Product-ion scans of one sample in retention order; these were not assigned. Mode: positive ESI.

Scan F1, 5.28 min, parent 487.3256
85.0655 9
97.9885 7
164.9299 5
197.1359 7
226.1153 6
242.9750 7
275.0616 7
287.2115 7
313.2748 7
314.9211 7
334.9867 8
339.8942 7
381.0281 8
404.1453 8
404.2752 7
419.1790 10
430.1451 6
442.1676 7
442.2153 6
485.2487 7
487.3214 100

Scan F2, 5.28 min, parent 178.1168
91.0559 20
118.9679 17
119.0480 100
121.0648 10
131.9701 13
135.9216 11
139.0079 20
153.9340 16
158.9964 17

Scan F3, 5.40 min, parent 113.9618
90.9476 83
91.8589 10
96.0056 11
100.9409 19
108.9591 47
113.9646 100

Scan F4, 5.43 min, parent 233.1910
102.9680 9
132.9764 8
163.0305 10
192.9474 16
193.9342 8
202.8770 6
217.1589 6
218.1655 17
233.1901 100

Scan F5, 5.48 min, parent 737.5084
107.9669 8
151.9828 10
164.9366 7
252.1853 11
333.0197 6
376.0063 5
392.8036 8
405.1804 8
467.2057 6
495.0466 9
526.8376 9
537.0273 5
564.4943 7
583.2932 6
657.9624 5
671.9946 8
675.0840 6
676.9752 6
683.0331 6
690.0050 11
693.0069 5
709.7154 7
712.9626 13
735.5089 17
737.5075 100

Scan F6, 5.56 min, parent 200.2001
105.0293 6
116.1082 11
121.1078 10
133.9874 9
158.9590 6
176.9760 29
183.1150 8
200.2029 100

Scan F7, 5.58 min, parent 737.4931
177.0915 45
289.0980 71
465.2800 100
475.1021 40
535.0386 52
546.1308 69
582.7706 38
623.3085 74
641.0911 43
674.9622 48
682.9213 67
697.0064 48
711.0219 45
733.5292 50
734.5441 45

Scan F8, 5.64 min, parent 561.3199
88.0466 10
240.9691 7
259.0041 9
317.1676 6
326.1280 8
337.2319 6
357.0921 6
415.2159 6
431.1086 8
451.8063 9
457.2761 5
463.2619 7
469.3150 6
524.1873 8
561.3230 100

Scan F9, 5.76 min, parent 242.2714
149.9143 100
171.0763 86
202.9872 90
238.8716 65

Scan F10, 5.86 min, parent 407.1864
271.9406 40
288.9536 60
292.9799 51
361.9749 36
364.1833 69
365.0342 49
378.9970 67
384.0171 100
391.3003 62
402.2859 36
405.2990 40

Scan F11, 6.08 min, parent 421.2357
127.1065 4
146.9834 6
203.1038 3
219.1242 3
221.0560 4
321.1469 8
330.9596 3
354.8977 3
356.9785 4
365.2892 6
387.2488 3
419.1801 30
421.2333 100

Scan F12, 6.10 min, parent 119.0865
91.0535 35
93.0745 48
102.0883 62
107.0218 48
112.9788 33
119.0902 100

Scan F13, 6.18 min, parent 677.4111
111.0028 13
138.0681 8
169.0463 8
177.1137 6
180.9902 17
184.0757 12
230.9791 8
279.9769 9
303.2294 10
310.8031 7
342.1950 7
367.2723 6
389.8168 8
487.1600 7
521.3118 10
537.4794 8
543.3386 7
570.0556 12
585.6830 6
589.1389 11
595.2025 10
631.4073 26
632.8572 6
636.9504 7
640.9922 8
641.3323 8
644.8919 6
657.2789 8
658.4287 9
671.5740 6
674.4400 7
675.4029 8
675.4587 9
675.8798 6
677.4116 100

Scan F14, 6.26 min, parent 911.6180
117.0923 6
146.0573 6
339.2798 9
411.1473 5
420.1680 6
429.2150 13
739.0112 6
747.0842 9
791.0403 5
802.8658 7
812.9332 5
813.9904 6
830.9632 7
841.6483 11
851.5915 6
853.4845 6
904.8689 6
907.6632 6
909.1029 7
911.6247 100

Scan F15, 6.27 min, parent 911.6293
136.9733 9
193.0951 5
235.1368 8
245.0404 6
251.1232 8
296.0951 9
298.8955 6
321.0443 7
337.2615 12
346.8442 5
413.1727 10
507.0240 9
586.9800 5
591.0045 6
592.2725 8
629.8532 6
637.9716 5
644.0043 10
734.7439 7
759.5673 9
804.9807 8
812.9310 5
825.1116 5
888.0060 7
907.9863 6
911.6342 100

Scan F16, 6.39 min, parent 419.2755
81.0681 11
176.9956 8
227.2003 13
231.0661 9
234.9831 8
251.0565 11
348.8325 10
355.1935 7
370.7253 6
419.2775 100

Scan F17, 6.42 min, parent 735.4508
87.0455 12
93.0897 5
133.0911 11
207.1566 8
328.0207 7
395.1486 5
423.0715 8
437.1940 8
485.3054 4
508.1684 5
517.2333 6
547.3267 7
563.5261 7
564.5114 8
675.8867 6
689.0048 5
689.3899 6
693.4592 7
694.8654 5
706.0753 7
720.4833 8
731.4929 5
732.4127 10
732.4786 5
733.4987 6
733.7404 5
735.4459 100

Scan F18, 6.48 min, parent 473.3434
85.1045 5
117.0871 15
157.1275 6
175.1501 10
217.1995 8
233.1746 6
251.0079 7
251.0483 6
278.9048 5
285.1749 4
307.1169 9
343.2182 7
343.9871 5
344.3913 7
350.9890 6
363.1610 7
381.8487 7
437.2426 5
445.7418 6
471.1876 4
471.2293 5
473.3447 100

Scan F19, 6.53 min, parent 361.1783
89.0538 6
95.0147 4
97.0996 11
129.0713 6
201.1658 9
240.1099 5
255.2333 12
302.1735 6
321.1376 7
321.9740 6
359.2598 8
361.1768 100

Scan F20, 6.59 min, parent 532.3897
242.2882 43
261.0031 30
263.1092 51
291.2296 53
298.2659 55
359.8445 40
415.7908 40
430.7598 45
472.2354 43
495.2428 30
498.8739 49
532.3958 100

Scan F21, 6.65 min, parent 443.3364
95.0845 7
110.0697 6
125.0607 9
251.1730 5
377.2162 5
387.7935 5
399.2329 5
422.9814 4
443.3343 100

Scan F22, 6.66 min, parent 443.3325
95.0859 6
142.9487 5
159.1015 7
240.1829 5
273.9922 4
360.1188 7
385.1828 4
421.8620 5
441.1690 9
441.2893 4
441.3366 5
443.3334 100

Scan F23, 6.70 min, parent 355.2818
95.0169 4
99.0613 4
159.1223 4
216.0199 3
251.0730 3
251.2847 4
255.1488 4
268.0857 3
280.0235 3
313.1744 3
313.2895 5
314.2992 4
331.2987 14
332.3084 4
333.3270 4
336.1721 3
345.0755 4
349.3076 3
353.3046 4
355.2804 100

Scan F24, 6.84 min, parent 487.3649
142.9523 3
170.9671 3
186.1231 4
193.0057 3
201.1546 3
315.1793 2
322.2143 3
333.7305 3
348.7972 4
405.2690 3
430.6867 4
468.8347 2
487.3598 100

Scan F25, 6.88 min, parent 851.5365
87.0428 5
103.0730 5
176.1038 4
210.1262 3
213.0116 4
237.0174 5
322.8201 6
375.0042 3
460.8675 5
486.1767 4
532.0782 4
570.3143 5
578.8790 4
605.3925 4
610.1479 3
674.8266 4
685.8742 3
717.1916 3
735.5223 7
748.5084 3
760.6158 4
789.6566 7
792.5151 4
796.4333 3
800.5400 9
805.5392 18
806.5294 6
809.6194 5
847.5056 4
847.5826 17
848.3986 3
848.5533 3
848.6373 6
851.5315 100

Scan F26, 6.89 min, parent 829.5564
87.0430 100
137.1364 7
140.0618 9
145.0853 10
261.1698 12
273.2153 11
323.0809 9
358.8409 7
382.2605 11
449.2090 6
461.4299 8
513.2036 10
591.5394 8
607.8766 8
681.1952 11
697.8580 6
719.5433 7
735.2100 6
748.6967 10
790.8742 6
827.4381 6

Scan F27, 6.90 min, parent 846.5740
87.0441 12
173.1247 16
204.1238 15
279.1845 19
282.8134 15
307.1904 12
320.9087 21
386.2768 16
389.2057 12
453.3135 13
473.3225 14
535.0516 12
543.9579 14
544.6287 17
547.3087 25
551.5040 12
605.0740 14
620.3420 17
682.9752 14
769.4584 15
772.3409 12
777.5342 11
778.5073 10
801.8259 13
807.7112 14
825.0377 11
839.5475 20
846.5699 100

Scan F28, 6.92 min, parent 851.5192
87.0422 12
89.0582 10
133.0920 5
149.1294 4
243.9029 5
292.2954 5
311.2841 4
317.1811 5
592.6169 4
643.9982 5
748.5200 4
765.9514 5
769.0331 5
806.5471 4
806.6491 6
830.6133 4
847.5876 7
848.5846 4
849.4252 4
851.5283 100

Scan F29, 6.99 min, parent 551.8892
101.0936 43
117.0903 85
174.9936 40
175.1304 54
186.1206 100
215.1441 46
234.1786 45
250.8886 35
255.2328 43
308.7881 35
318.9718 37
323.2442 43
465.8266 46
485.1131 26
489.2112 42
506.4134 57
523.3821 35
533.3628 37
549.8976 57

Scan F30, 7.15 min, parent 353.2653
75.0237 5
77.0044 5
98.0478 3
100.0603 4
107.0511 4
111.1023 4
118.0752 2
131.0894 6
135.0848 4
138.0410 2
139.1487 3
147.0856 3
195.0459 3
293.2480 3
295.2854 9
308.8929 4
310.3107 3
313.3076 11
331.3030 10
332.3115 5
349.2836 5
349.8223 6
351.2205 3
353.2690 100

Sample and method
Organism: Homo sapiens
Mass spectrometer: maXis
Study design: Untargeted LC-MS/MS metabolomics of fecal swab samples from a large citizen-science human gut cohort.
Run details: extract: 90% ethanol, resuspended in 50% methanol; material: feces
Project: AmericanGut3K dataset
Tags: Fecal
